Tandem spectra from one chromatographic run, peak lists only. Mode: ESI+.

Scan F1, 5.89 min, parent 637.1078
m/z, Rel. Int.
83.0861, 3
95.0887, 2
155.0733, 2
156.9619, 3
171.0825, 3
223.1010, 3
225.0701, 4
251.2024, 3
264.1660, 3
266.0935, 2
268.9897, 3
280.9948, 3
283.0329, 2
283.1145, 4
296.9874, 2
315.2419, 3
397.1741, 3
417.0092, 3
417.2682, 3
565.0632, 3
621.0838, 3
637.1083, 100

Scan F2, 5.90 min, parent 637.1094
m/z, Rel. Int.
89.0620, 1
123.0403, 2
126.0998, 1
149.0420, 2
151.0754, 2
162.1413, 1
221.1140, 2
235.0967, 1
240.0972, 1
267.1177, 2
300.0801, 1
301.0612, 2
303.0682, 1
337.1409, 1
369.1614, 1
417.2497, 1
431.0822, 1
461.2732, 2
477.0057, 2
565.0747, 1
635.4097, 2
637.1100, 100

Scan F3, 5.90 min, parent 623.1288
m/z, Rel. Int.
136.0663, 8
197.0881, 12
198.0845, 9
225.0584, 8
229.9233, 8
245.9347, 11
266.9255, 10
274.9346, 9
288.0172, 9
329.9512, 9
331.9462, 8
347.9787, 12
351.9717, 8
393.9729, 18
411.0367, 9
413.9742, 13
455.9843, 16
476.0008, 9
477.9851, 8
489.3456, 8
540.0052, 10
623.1251, 100

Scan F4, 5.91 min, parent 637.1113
m/z, Rel. Int.
123.0819, 6
139.0101, 7
165.0853, 5
175.0278, 6
179.1122, 5
195.0692, 6
195.1021, 6
209.0740, 10
237.1144, 7
245.1170, 5
265.1857, 5
271.1156, 6
313.1466, 6
314.0623, 7
329.1586, 7
338.0674, 5
347.1903, 5
351.1297, 8
415.0273, 7
415.1941, 6
540.9874, 6
637.1106, 100

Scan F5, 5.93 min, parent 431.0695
m/z, Rel. Int.
91.0573, 34
109.0701, 7
121.0668, 9
168.0642, 6
171.0896, 6
178.0262, 6
208.0377, 7
225.0404, 8
285.0066, 11
296.9185, 13
311.2925, 59
312.2975, 9
326.9644, 34
327.9660, 17
329.9650, 7
344.9778, 100
345.9812, 23
346.9779, 9
355.0670, 23
415.0337, 43
416.0420, 28
417.0381, 12

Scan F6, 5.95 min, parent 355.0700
m/z, Rel. Int.
91.0573, 31
151.1493, 7
178.9650, 18
196.9760, 8
197.0858, 7
223.0925, 9
239.0579, 7
241.9480, 7
248.9884, 7
250.9660, 18
259.2488, 7
266.9977, 34
268.9765, 25
269.9775, 9
285.0106, 100
286.0086, 21
293.1869, 7
293.2275, 9
325.0636, 7
353.1565, 9
353.2043, 13
355.0750, 93

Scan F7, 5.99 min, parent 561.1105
m/z, Rel. Int.
93.0707, 1
97.0624, 1
109.9012, 1
113.0642, 1
123.0806, 1
148.1182, 1
153.0510, 1
191.0037, 1
191.1410, 1
199.1495, 1
207.0343, 1
225.0414, 1
225.0630, 2
276.9756, 1
309.1275, 1
328.9715, 1
417.0462, 1
423.1980, 1
463.0677, 1
474.9787, 1
559.1254, 1
561.1124, 100

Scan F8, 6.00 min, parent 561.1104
m/z, Rel. Int.
100.9141, 1
123.0415, 1
139.0089, 1
141.0888, 1
223.0685, 1
225.0581, 2
317.2303, 1
351.1448, 1
399.0483, 1
416.0464, 1
416.8906, 1
419.0417, 1
504.2583, 1
558.3215, 1
561.1123, 100

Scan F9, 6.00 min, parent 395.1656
m/z, Rel. Int.
95.0845, 16
109.1003, 8
135.0791, 7
137.0972, 11
150.1078, 9
151.0395, 8
156.9798, 7
168.0481, 8
177.0902, 10
179.1019, 10
181.0849, 15
209.0385, 17
211.0125, 22
226.0625, 12
227.0431, 45
263.1831, 8
267.0831, 8
270.2875, 8
303.0510, 22
371.0517, 11
379.3201, 8
395.1629, 100

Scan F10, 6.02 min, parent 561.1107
m/z, Rel. Int.
89.0600, 1
111.0083, 2
116.9843, 1
123.0799, 1
151.0439, 2
207.0357, 3
208.0329, 2
209.0309, 2
223.0591, 3
224.0681, 2
225.0510, 3
227.0597, 2
260.1301, 2
267.9899, 2
281.0546, 2
282.0465, 2
304.0575, 2
330.9816, 2
377.0275, 2
416.0245, 2
505.1077, 2
561.1084, 100

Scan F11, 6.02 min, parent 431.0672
m/z, Rel. Int.
91.0584, 25
92.0581, 8
147.0630, 6
191.0046, 6
207.0362, 5
285.0068, 9
296.9199, 11
298.9167, 7
311.2966, 43
312.2982, 6
326.9671, 51
327.9739, 13
328.9709, 9
344.9769, 100
345.9742, 22
346.9712, 9
355.0713, 13
415.0390, 48
416.0396, 18
417.0225, 7
417.0476, 7
418.0401, 5

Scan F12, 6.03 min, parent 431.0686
m/z, Rel. Int.
91.0573, 30
92.0574, 3
123.0431, 6
211.0974, 4
225.0320, 3
296.9135, 5
311.2964, 26
312.3069, 4
326.9659, 28
327.9682, 5
328.9659, 7
344.9771, 100
345.9748, 32
346.9736, 15
355.0666, 11
356.0724, 3
362.9835, 4
415.0395, 69
416.0375, 16
417.0360, 24
418.0350, 3
429.1851, 3

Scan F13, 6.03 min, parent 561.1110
m/z, Rel. Int.
95.0519, 2
123.0354, 2
125.0644, 2
155.1097, 2
160.0759, 2
207.0344, 3
223.0639, 3
225.0415, 2
227.0470, 2
231.0957, 2
235.0589, 2
235.1353, 2
237.1078, 2
263.1191, 2
265.1006, 2
268.9972, 2
310.1282, 2
326.9649, 2
348.0612, 2
416.0366, 2
417.0386, 2
561.1113, 100

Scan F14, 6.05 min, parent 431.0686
m/z, Rel. Int.
91.0579, 13
97.0671, 20
109.0678, 11
116.0592, 12
120.9616, 10
137.0537, 12
173.0985, 10
211.0968, 10
252.9603, 10
296.9171, 17
311.2957, 55
326.9708, 17
328.9669, 12
344.9790, 87
345.9751, 45
346.9834, 25
355.0689, 17
371.1031, 10
398.9911, 10
399.0173, 14
415.0391, 100
418.0430, 16

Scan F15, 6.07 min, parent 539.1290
m/z, Rel. Int.
147.0675, 24
167.0568, 14
191.0013, 20
207.0348, 33
209.0130, 14
223.0640, 46
225.0454, 47
266.9960, 41
268.9810, 47
281.0520, 25
285.0093, 57
286.0109, 18
299.0625, 45
326.9695, 16
344.9771, 16
355.0690, 100
356.0704, 38
359.0286, 23
415.0377, 34
429.0889, 19
503.1051, 14
507.5041, 13

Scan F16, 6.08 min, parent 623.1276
m/z, Rel. Int.
75.0398, 2
123.0421, 4
135.0730, 2
190.9110, 2
211.0096, 2
223.0690, 3
239.1295, 2
243.9402, 2
245.9359, 3
247.9359, 2
249.1072, 2
250.9086, 2
311.9449, 2
321.1241, 2
324.9864, 2
331.9484, 2
393.9724, 4
421.0021, 4
446.0735, 2
558.0080, 2
619.4471, 3
623.1277, 100

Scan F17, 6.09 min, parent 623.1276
m/z, Rel. Int.
113.0599, 2
123.0437, 2
145.0120, 1
192.9985, 1
207.0376, 1
209.0308, 2
225.0642, 1
225.9294, 1
227.9256, 2
228.0372, 2
250.9126, 1
274.9297, 2
311.1491, 2
323.1436, 1
331.9553, 4
374.1685, 2
411.0942, 2
473.2457, 2
540.0154, 3
620.4396, 1
621.0895, 3
623.1257, 100

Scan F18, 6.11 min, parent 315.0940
m/z, Rel. Int.
106.0254, 3
191.0004, 32
192.0039, 10
195.0030, 4
207.0347, 59
208.0384, 9
209.0148, 25
210.0106, 8
211.0090, 8
223.0300, 5
223.0651, 92
224.0671, 22
225.0442, 100
226.0467, 14
227.0255, 19
267.0020, 6
281.0544, 14
283.0337, 5
299.0599, 40
300.0622, 5
303.1885, 4
313.1562, 4

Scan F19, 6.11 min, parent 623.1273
m/z, Rel. Int.
111.0810, 34
133.0625, 33
139.0070, 45
157.0914, 35
212.9111, 50
212.9815, 44
225.9318, 100
227.9252, 33
228.9107, 76
250.9081, 31
285.9523, 49
289.9450, 35
307.1535, 59
331.9565, 31
377.2418, 33
391.9601, 31
393.9675, 62
455.9821, 55
540.0002, 75
620.3336, 36
621.0749, 52
623.1309, 85

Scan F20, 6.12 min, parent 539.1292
m/z, Rel. Int.
149.0450, 37
178.9649, 19
191.0034, 24
207.0337, 48
209.0144, 32
223.0631, 81
225.0440, 76
248.9900, 21
250.9679, 62
266.9999, 80
268.9812, 49
281.0524, 42
283.0325, 30
285.0114, 100
286.0113, 22
299.0642, 67
355.0692, 92
356.0747, 22
357.0686, 23
359.0264, 22
415.0369, 34
429.0911, 39

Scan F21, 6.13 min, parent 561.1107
m/z, Rel. Int.
207.0334, 1
209.0289, 1
223.0662, 1
225.0411, 1
226.0748, 1
252.9653, 1
268.9841, 1
287.0087, 2
289.0441, 1
301.0665, 1
357.0678, 1
373.1001, 1
374.0928, 1
431.0889, 1
519.0825, 1
561.1121, 100

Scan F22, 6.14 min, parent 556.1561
m/z, Rel. Int.
123.0414, 21
149.0455, 33
178.9666, 29
207.0323, 75
223.0647, 100
225.0424, 81
226.0430, 42
250.9680, 61
251.9668, 25
266.9986, 80
268.9804, 39
281.0561, 32
285.0105, 99
286.0139, 21
297.0798, 25
299.0649, 40
355.0706, 93
356.0760, 26
373.0831, 25
415.0387, 26
429.0870, 38
431.0788, 26

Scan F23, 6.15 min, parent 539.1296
m/z, Rel. Int.
167.0541, 29
178.9663, 23
207.0321, 51
223.0650, 58
225.0448, 46
226.0450, 23
248.9892, 22
250.9666, 28
266.9969, 58
268.9817, 34
281.0533, 40
285.0118, 100
297.0822, 19
299.0630, 93
300.0629, 24
355.0701, 80
357.0666, 20
359.0334, 25
373.0800, 23
415.0380, 23
416.0337, 23
429.0891, 30

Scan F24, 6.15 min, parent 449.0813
m/z, Rel. Int.
83.0497, 27
157.0849, 12
159.0371, 16
190.1193, 13
191.0017, 19
197.0808, 13
225.0468, 21
259.1134, 13
264.0532, 16
301.2195, 14
326.9708, 34
335.1903, 16
344.9789, 26
345.9851, 20
360.0322, 24
363.0521, 13
371.0569, 17
415.0395, 100
416.0389, 22
417.0319, 33
447.2313, 32
447.2767, 26

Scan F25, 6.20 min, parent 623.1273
m/z, Rel. Int.
108.0918, 4
123.0415, 7
123.0774, 5
136.0552, 3
137.0578, 9
195.0704, 4
244.9240, 4
247.9377, 4
263.9528, 3
267.1286, 5
267.9456, 6
269.9402, 4
287.9443, 8
331.9513, 7
393.9718, 4
398.3544, 5
540.0171, 5
540.2971, 10
541.2969, 5
620.3993, 6
621.0940, 10
623.1266, 100

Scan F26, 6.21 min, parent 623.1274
m/z, Rel. Int.
97.0656, 9
113.0583, 6
138.0637, 8
151.0718, 8
181.9858, 6
197.0730, 7
207.0378, 7
212.9172, 6
227.9289, 10
228.9139, 7
229.9198, 6
246.9267, 8
265.1050, 7
294.1391, 7
308.9447, 7
349.9678, 8
393.9729, 7
415.9901, 6
619.4472, 6
621.0907, 10
621.4385, 7
623.1296, 100

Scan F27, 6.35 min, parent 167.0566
m/z, Rel. Int.
79.0501, 5
81.0690, 18
82.0709, 14
84.9591, 100
95.0488, 15
102.9712, 14
107.0890, 17
112.9627, 16
120.0821, 41
123.0801, 19
123.1194, 7
125.9694, 15
126.0630, 15
133.0104, 9
139.1220, 14
143.9988, 55
149.0432, 45
150.0462, 15
151.0271, 10
151.0772, 13
167.0557, 37

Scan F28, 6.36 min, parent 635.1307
m/z, Rel. Int.
111.0824, 6
134.9128, 5
137.0922, 6
141.0887, 4
166.0856, 6
181.1073, 7
185.0834, 5
187.9953, 6
197.0832, 8
235.0630, 5
266.1114, 5
271.1035, 6
283.0561, 5
299.0601, 6
313.1663, 6
321.1695, 5
332.0529, 5
345.1537, 5
368.8492, 6
605.3308, 6
633.5327, 5
635.1308, 100

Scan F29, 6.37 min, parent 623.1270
m/z, Rel. Int.
123.0413, 6
169.0477, 5
204.9729, 6
209.0894, 6
228.9142, 9
263.1796, 5
267.1163, 5
267.9377, 6
269.1318, 6
269.9358, 11
271.9407, 5
277.1425, 6
289.9453, 10
290.9153, 5
292.9316, 7
393.9706, 9
411.9881, 6
455.9855, 5
504.0763, 7
540.0013, 7
621.0822, 6
623.1284, 100

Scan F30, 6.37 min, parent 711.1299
m/z, Rel. Int.
95.0846, 7
103.0137, 6
160.9524, 6
167.0186, 7
169.0941, 8
172.1224, 6
181.0827, 19
198.0760, 7
206.0909, 6
221.1133, 8
261.0749, 7
271.1150, 6
309.1240, 6
319.0810, 6
369.1833, 10
398.2519, 7
403.1999, 7
404.2041, 8
481.2433, 8
535.2009, 6
667.9880, 7
711.1281, 100

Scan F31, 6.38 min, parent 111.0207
m/z, Rel. Int.
77.9962, 13
78.9980, 25
79.9968, 15
82.9959, 8
83.9967, 7
85.9932, 8
87.0047, 100
88.0054, 95
88.9999, 15
89.0765, 9
96.0088, 11
97.0095, 88
98.0054, 34
98.9587, 4
99.0053, 13
100.0105, 7
101.0115, 8
101.8892, 6
106.0149, 31
108.0227, 8
109.0232, 21
111.0187, 6

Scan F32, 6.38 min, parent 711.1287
m/z, Rel. Int.
86.0620, 12
107.0476, 8
123.0435, 13
137.0577, 10
138.0660, 8
169.0816, 8
175.1488, 8
187.0767, 8
193.9986, 8
196.1331, 8
223.0712, 8
230.0336, 13
255.1359, 8
309.2838, 7
310.1359, 8
339.0416, 7
351.1871, 9
399.2458, 8
492.2430, 8
542.6816, 11
709.3877, 11
711.1272, 100

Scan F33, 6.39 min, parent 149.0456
m/z, Rel. Int.
80.9474, 11
99.9412, 12
102.9413, 27
115.0019, 21
126.9687, 18
129.1256, 11
133.0147, 100
133.0689, 18
134.0104, 7
149.0493, 72

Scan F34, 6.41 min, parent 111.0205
m/z, Rel. Int.
77.9976, 6
78.9979, 20
79.9971, 23
83.9979, 22
87.0036, 63
87.9627, 3
88.0044, 96
88.0805, 4
88.1171, 3
89.0016, 11
89.9353, 5
91.0049, 6
93.0010, 6
96.0098, 31
97.0099, 100
98.0063, 30
100.0118, 20
100.1368, 4
101.1050, 3
106.0144, 44
107.0125, 8
109.0211, 9

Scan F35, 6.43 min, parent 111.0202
m/z, Rel. Int.
77.9990, 13
78.9989, 46
79.9962, 14
82.9964, 11
83.0491, 4
83.9975, 13
87.0024, 28
88.0045, 69
88.0258, 4
89.0026, 5
91.8719, 4
92.0059, 4
93.0032, 5
96.0102, 20
97.0099, 100
98.0063, 36
99.0142, 5
100.0131, 10
101.0063, 7
105.0168, 4
106.0114, 10
107.0143, 7

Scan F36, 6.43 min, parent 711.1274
m/z, Rel. Int.
93.0735, 4
97.0638, 3
110.0736, 3
123.0412, 4
127.0413, 3
127.0732, 4
137.0566, 9
145.1024, 3
171.9697, 3
181.0884, 3
198.0805, 3
203.1405, 3
219.1130, 3
271.1225, 3
272.1167, 3
299.0693, 4
301.0750, 4
385.1788, 3
395.3126, 3
547.3259, 3
709.3632, 5
711.1288, 100

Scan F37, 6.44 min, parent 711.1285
m/z, Rel. Int.
99.0438, 4
101.0537, 2
122.0351, 2
139.0788, 3
179.1067, 2
181.0813, 2
197.0790, 3
209.0826, 2
224.0960, 2
245.0260, 2
246.1059, 2
253.0687, 2
257.0678, 2
293.1105, 2
324.1448, 2
384.3246, 2
385.1785, 3
405.2946, 2
461.0886, 2
477.2362, 2
630.2839, 2
711.1290, 100

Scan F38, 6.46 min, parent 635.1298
m/z, Rel. Int.
85.0641, 2
117.0563, 3
137.0577, 3
148.0671, 2
165.0520, 3
169.0948, 2
193.0823, 2
205.0796, 2
207.0284, 2
209.0815, 3
221.1103, 2
225.0608, 3
287.2352, 2
290.0072, 2
299.0726, 3
308.0952, 2
355.0742, 3
356.0690, 3
357.0608, 3
633.2958, 2
633.4449, 4
635.1288, 100

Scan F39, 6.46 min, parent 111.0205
m/z, Rel. Int.
77.9992, 12
78.9980, 24
84.0001, 15
87.0026, 40
87.9622, 9
88.0051, 100
89.0025, 12
93.9970, 13
96.0105, 17
97.0095, 23
97.9983, 12
98.9989, 21
102.9464, 6
106.0155, 19

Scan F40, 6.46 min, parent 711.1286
m/z, Rel. Int.
80.9516, 4
95.0835, 6
165.0618, 4
175.0692, 4
195.1026, 6
211.0936, 5
211.1342, 5
223.0961, 4
232.0552, 4
255.1231, 7
261.0776, 6
295.1635, 4
317.2244, 4
363.1453, 4
383.2032, 4
393.1904, 6
411.0913, 5
425.2280, 8
521.3224, 5
708.3377, 5
709.3806, 5
711.1295, 100

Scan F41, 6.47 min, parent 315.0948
m/z, Rel. Int.
191.0022, 39
192.0017, 9
193.0022, 6
207.0327, 37
209.0127, 13
209.0286, 15
223.0647, 78
224.0672, 12
225.0434, 100
226.0454, 12
227.0416, 11
248.9903, 16
265.0179, 15
267.0040, 27
268.9983, 10
281.0485, 16
282.0505, 8
283.0316, 30
284.0296, 6
299.0649, 41
300.0642, 20
301.0640, 10

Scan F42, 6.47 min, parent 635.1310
m/z, Rel. Int.
111.0785, 6
125.0980, 5
185.0144, 8
191.0796, 7
197.0609, 5
197.1524, 5
197.9760, 5
212.0361, 5
268.0032, 7
269.0250, 6
269.1457, 5
283.1240, 5
305.0551, 6
305.1397, 5
327.0439, 5
345.1598, 5
403.1992, 5
431.0834, 5
500.2441, 5
633.4158, 7
633.4568, 9
635.1336, 100

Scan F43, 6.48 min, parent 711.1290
m/z, Rel. Int.
83.0513, 4
95.0839, 4
99.0382, 4
123.0424, 11
128.0598, 4
128.1031, 4
171.0308, 6
177.0887, 4
179.0664, 7
193.0867, 6
195.1027, 5
197.0533, 4
213.1311, 5
235.1001, 8
249.0041, 4
255.1681, 4
277.1360, 5
277.1787, 7
366.2162, 5
447.9892, 4
669.1895, 4
711.1253, 100

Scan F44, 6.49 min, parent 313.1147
m/z, Rel. Int.
191.0019, 17
195.0015, 3
205.0183, 8
207.0334, 29
209.0117, 17
223.0627, 22
225.0446, 43
226.0443, 7
227.0287, 7
248.9901, 29
249.9880, 4
265.0205, 14
266.0212, 5
267.0015, 25
268.0038, 7
281.0529, 25
282.0544, 7
283.0337, 20
284.0390, 5
299.0630, 100
300.0626, 22
301.0641, 11

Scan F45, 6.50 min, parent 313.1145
m/z, Rel. Int.
191.0012, 17
192.9795, 4
207.0335, 25
208.0352, 4
209.0116, 11
223.0655, 18
225.0442, 37
226.0441, 3
227.0391, 6
229.0016, 3
248.9883, 13
265.0195, 12
266.0180, 4
266.9984, 18
268.0039, 6
281.0534, 24
282.0533, 6
283.0340, 16
284.0300, 5
299.0622, 100
300.0631, 26
301.0621, 8

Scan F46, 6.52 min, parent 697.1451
m/z, Rel. Int.
107.0098, 2
119.0562, 2
123.0438, 5
150.9474, 2
175.0326, 2
199.0477, 2
210.0243, 2
246.0461, 2
251.0943, 2
290.0784, 2
300.0628, 2
328.9617, 3
353.1504, 2
367.1759, 2
383.1990, 2
403.3042, 2
441.3211, 2
481.2642, 2
504.1549, 2
537.4341, 2
567.0626, 2
697.1467, 100

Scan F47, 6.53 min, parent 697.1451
m/z, Rel. Int.
137.0562, 2
148.0692, 2
165.0491, 3
166.1010, 2
169.0458, 2
174.0901, 2
177.0992, 3
209.0789, 5
211.0926, 2
226.0426, 2
251.1143, 2
269.0041, 3
284.0412, 3
307.1558, 2
324.1552, 3
339.1645, 2
401.9785, 2
418.0457, 2
523.2761, 2
680.3538, 2
685.4996, 2
697.1451, 100

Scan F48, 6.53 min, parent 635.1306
m/z, Rel. Int.
82.0725, 2
111.1166, 2
123.0429, 2
148.0699, 2
154.0632, 2
175.0825, 2
181.0870, 3
207.0377, 2
219.0900, 2
225.0486, 2
226.0503, 4
249.1693, 2
254.0092, 2
281.1025, 2
283.0490, 3
297.0932, 2
311.1413, 3
319.1443, 2
358.0653, 2
606.5204, 2
633.4606, 5
635.1296, 100

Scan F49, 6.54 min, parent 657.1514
m/z, Rel. Int.
123.0398, 27
123.0848, 24
135.0677, 29
147.0625, 20
149.0470, 44
151.0739, 28
193.0840, 30
207.0329, 32
225.0410, 18
225.0727, 19
239.1006, 19
251.1302, 23
266.9977, 38
267.1125, 28
285.0179, 23
299.0623, 26
359.0352, 41
418.7348, 19
418.9949, 38
474.9996, 100
653.4048, 27
654.3791, 21

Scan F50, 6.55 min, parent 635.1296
m/z, Rel. Int.
95.0829, 7
111.0827, 7
122.1017, 9
123.0469, 12
181.0835, 6
205.0181, 8
215.9793, 7
224.0673, 10
235.1282, 9
265.0187, 7
267.0179, 7
287.1508, 7
291.1511, 7
294.1848, 7
295.1514, 7
299.0704, 8
355.1686, 7
415.1968, 9
542.7368, 8
633.3445, 8
633.4636, 9
635.1276, 100

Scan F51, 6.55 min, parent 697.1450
m/z, Rel. Int.
83.0103, 12
83.0857, 12
123.0405, 23
139.0087, 15
139.0358, 13
149.0628, 14
177.0888, 14
243.1247, 14
267.0909, 13
285.1714, 13
291.1300, 15
311.1453, 12
329.1591, 19
343.1756, 14
353.1589, 27
419.0916, 13
491.0499, 19
533.1509, 15
543.3160, 11
613.0773, 11
695.3585, 22
697.1438, 100

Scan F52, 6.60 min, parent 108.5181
m/z, Rel. Int.
78.0002, 27
82.9933, 5
86.0064, 11
87.0038, 100
96.0090, 55
98.0143, 37
99.9473, 8

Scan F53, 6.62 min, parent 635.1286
m/z, Rel. Int.
123.0162, 3
165.1031, 4
191.1003, 3
209.0824, 7
221.1207, 4
225.0780, 3
261.1626, 3
268.0280, 3
269.8859, 3
293.1134, 3
293.1519, 3
299.0599, 3
301.0581, 3
329.1550, 7
356.0735, 3
365.1572, 3
413.0973, 3
417.0557, 3
429.1216, 3
443.3265, 3
505.0918, 4
635.1308, 100

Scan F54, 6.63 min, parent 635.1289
m/z, Rel. Int.
112.9905, 1
123.0384, 2
123.0802, 2
138.1067, 1
169.0797, 2
195.0854, 1
207.0348, 2
211.1333, 2
224.0635, 1
225.0619, 2
235.1568, 1
299.0666, 2
325.1648, 2
327.1783, 2
355.0713, 2
356.0730, 2
357.0621, 2
357.1363, 2
363.1436, 2
403.2224, 1
633.3401, 1
635.1314, 100

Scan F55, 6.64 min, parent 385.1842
m/z, Rel. Int.
123.0424, 15
149.0446, 34
162.9763, 8
164.9832, 6
167.0572, 10
191.0033, 52
207.0328, 69
209.0113, 28
223.0659, 66
225.0432, 100
227.0262, 12
248.9886, 14
255.1190, 8
265.0211, 12
267.0009, 8
281.0517, 13
283.0293, 5
297.0807, 7
299.0600, 17
355.0685, 5
383.2118, 7
383.2666, 6

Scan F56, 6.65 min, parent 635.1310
m/z, Rel. Int.
83.0081, 1
145.1000, 1
152.0591, 1
167.0498, 1
177.0797, 1
181.0801, 1
193.0808, 1
209.0378, 1
224.0701, 1
225.0423, 2
227.0404, 1
232.0261, 1
282.1444, 1
301.0675, 2
340.1565, 1
355.0685, 3
358.0708, 1
490.0681, 1
491.0536, 1
491.2298, 1
633.3468, 1
635.1309, 100

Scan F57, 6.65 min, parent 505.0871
m/z, Rel. Int.
91.0551, 10
147.0659, 23
149.0437, 46
167.0527, 10
296.9181, 13
326.9641, 35
344.9788, 10
384.9547, 23
386.9507, 13
400.9850, 70
401.9834, 25
402.9702, 39
403.9703, 17
404.9590, 10
418.9961, 100
420.0038, 37
420.9935, 22
429.0995, 7
489.0598, 24
490.0555, 9
491.0541, 10
503.3916, 8

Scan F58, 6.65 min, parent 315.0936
m/z, Rel. Int.
97.0661, 7
123.0799, 6
164.9803, 6
175.9789, 5
183.0644, 6
189.0239, 8
191.0011, 21
207.0318, 82
208.0346, 19
209.0175, 23
223.0648, 68
224.0723, 17
225.0441, 100
226.0468, 16
227.0264, 8
227.0481, 6
281.0471, 16
283.0321, 6
299.0591, 38
300.0636, 14
301.0626, 7
313.1631, 9

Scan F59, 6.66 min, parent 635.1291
m/z, Rel. Int.
81.0686, 1
99.0436, 1
123.0408, 1
123.0829, 2
147.0633, 1
181.0835, 1
197.0740, 2
224.0657, 2
225.0450, 1
225.0638, 1
266.9996, 1
271.0197, 1
283.1122, 1
285.0337, 1
329.1544, 2
338.8475, 1
491.0727, 2
492.0672, 2
598.4016, 1
633.3638, 1
633.4515, 1
635.1292, 100

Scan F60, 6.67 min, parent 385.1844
m/z, Rel. Int.
101.0581, 5
121.0616, 6
123.0427, 8
149.0456, 23
151.0248, 7
167.0552, 16
178.9627, 8
189.0212, 8
191.0010, 51
205.1284, 5
207.0321, 72
209.0106, 26
223.0644, 73
225.0430, 100
226.0450, 9
227.0236, 14
266.9972, 7
281.0513, 23
283.0352, 5
299.0618, 14
355.0674, 8
383.2049, 5

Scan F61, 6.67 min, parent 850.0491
m/z, Rel. Int.
111.0762, 8
123.0387, 11
134.0694, 12
150.1356, 8
195.0299, 8
197.0773, 17
211.0929, 14
212.9128, 12
227.9224, 9
228.9097, 13
246.9208, 16
251.0958, 8
299.2605, 45
320.9200, 8
400.0688, 10
457.1764, 9
675.9951, 16
683.1376, 8
693.9982, 9
807.9993, 100
809.0195, 22
850.0556, 9

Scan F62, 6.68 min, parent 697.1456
m/z, Rel. Int.
77.0383, 4
111.0825, 4
123.0423, 7
125.0221, 5
139.0055, 4
165.0510, 5
179.0709, 5
197.0792, 5
199.0539, 4
224.0629, 5
226.0434, 5
229.1069, 4
262.1653, 5
301.0632, 4
313.1693, 4
355.1728, 4
420.2117, 4
421.9989, 4
457.2399, 4
695.3472, 6
695.3922, 4
697.1441, 100

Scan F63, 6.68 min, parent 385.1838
m/z, Rel. Int.
123.0429, 16
125.0235, 12
133.0145, 11
137.0582, 13
149.0469, 16
167.0541, 10
189.0205, 8
191.0023, 49
207.0320, 59
209.0116, 36
223.0631, 69
225.0441, 100
227.0232, 14
248.9895, 11
255.1261, 10
265.0221, 9
267.0008, 17
281.0529, 25
299.0612, 20
355.0762, 8
383.1647, 8
385.1809, 13

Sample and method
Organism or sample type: Eggerthella lenta
Mass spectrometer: maXis
Preparation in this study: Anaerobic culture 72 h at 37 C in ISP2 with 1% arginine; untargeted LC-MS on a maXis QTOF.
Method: maXis
Time: 72 h
Strain: CC86D54
Setting: anaerobic, 37 C
Medium: ISP2 with 1% arginine
Data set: UCSF E lenta cultures of 30 isolates
